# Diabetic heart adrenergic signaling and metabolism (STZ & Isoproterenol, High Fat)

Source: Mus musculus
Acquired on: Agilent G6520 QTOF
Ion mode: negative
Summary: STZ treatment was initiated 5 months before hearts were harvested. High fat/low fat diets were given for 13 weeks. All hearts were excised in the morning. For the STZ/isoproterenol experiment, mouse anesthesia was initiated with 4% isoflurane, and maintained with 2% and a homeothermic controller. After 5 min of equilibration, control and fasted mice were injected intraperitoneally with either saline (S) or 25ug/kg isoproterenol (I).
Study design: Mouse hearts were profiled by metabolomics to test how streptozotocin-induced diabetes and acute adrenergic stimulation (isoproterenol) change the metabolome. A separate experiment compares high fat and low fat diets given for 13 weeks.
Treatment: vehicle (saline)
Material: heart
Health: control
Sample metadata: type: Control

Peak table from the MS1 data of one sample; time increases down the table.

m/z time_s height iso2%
1130.979 551 1.3e3 -
792.529 551 1.2e3 -
727.957 551 1.1e3 -
1104.571 551 9.6e2 -
874.947 551 7.7e2 -
376.961 551 7.7e2 -
286.095 552 1.0e3 -
418.993 553 3.8e3 -
622.944 553 3.7e3 -
176.036 553 3.1e3 -
477.948 553 2.7e3 -
733.032 553 2.6e3 -
1005.969 553 2.2e3 40
1152.960 553 1.2e3 -
880.024 553 1.1e3 -
136.888 553 9.2e2 -
699.462 554 3.5e3 -
769.936 554 2.1e3 -
461.028 554 2.0e3 -
754.085 554 1.5e3 -
145.986 554 1.5e3 -
1179.516 554 1.3e3 -
468.072 554 1.3e3 -
158.078 554 1.1e3 -
771.936 554 1.1e3 -
916.930 554 1.0e3 -
1063.926 554 8.1e2 -
477.945 555 2.6e3 -
790.496 555 1.8e3 -
624.941 555 1.8e3 -
937.988 555 1.6e3 -
308.027 555 1.5e3 -
533.907 555 1.4e3 -
183.010 555 1.2e3 -
938.979 555 1.1e3 -
607.092 556 3.7e3 17
643.996 556 3.0e3 -
646.002 556 1.8e3 -
535.904 556 1.2e3 -
176.979 556 1.0e3 -
680.901 556 9.8e2 -
476.064 556 8.0e2 -
321.078 557 3.1e3 -
180.026 557 1.6e3 -
386.914 557 1.6e3 -
775.147 557 1.4e3 -
592.352 557 9.5e2 -
286.098 557 9.2e2 -
615.063 557 8.8e2 -
388.911 558 1.4e3 -
812.044 558 1.2e3 66
354.021 558 1.1e3 -
869.998 558 8.3e2 -
820.501 558 7.8e2 -
665.051 559 2.8e3 -
327.226 559 1.4e3 -
701.955 559 1.2e3 -
67.029 559 1.2e3 -
703.953 559 1.0e3 -
835.517 559 9.9e2 -
489.127 559 9.5e2 -
360.230 559 8.5e2 -
482.082 560 3.2e3 -
407.967 560 3.1e3 -
554.961 560 2.5e3 -
232.042 560 1.7e3 -
556.958 560 1.6e3 -
723.007 560 1.4e3 -
725.007 560 1.2e3 -
891.055 560 9.6e2 -
284.262 560 8.8e2 -
778.551 560 8.6e2 -
978.635 561 3.3e3 -
520.057 561 2.7e3 -
656.561 561 2.1e3 50
833.099 561 1.4e3 -
688.103 561 1.3e3 -
612.920 561 9.1e2 -
379.035 561 8.9e2 -
686.106 562 3.0e3 -
409.964 562 2.4e3 -
482.150 562 2.2e3 -
667.049 562 1.7e3 -
650.128 562 1.4e3 -
854.153 562 1.4e3 -
374.058 562 1.1e3 -
682.575 562 9.6e2 -
893.054 562 9.1e2 -
649.211 563 3.2e3 -
707.163 563 2.2e3 -
206.012 563 1.6e3 -
796.197 563 1.2e3 -
248.967 563 1.1e3 -
708.084 563 9.8e2 -
751.530 563 9.6e2 -
709.156 563 9.2e2 -
804.020 563 7.9e2 -
561.092 564 2.5e3 -
1054.583 564 1.5e3 -
183.012 564 1.5e3 -
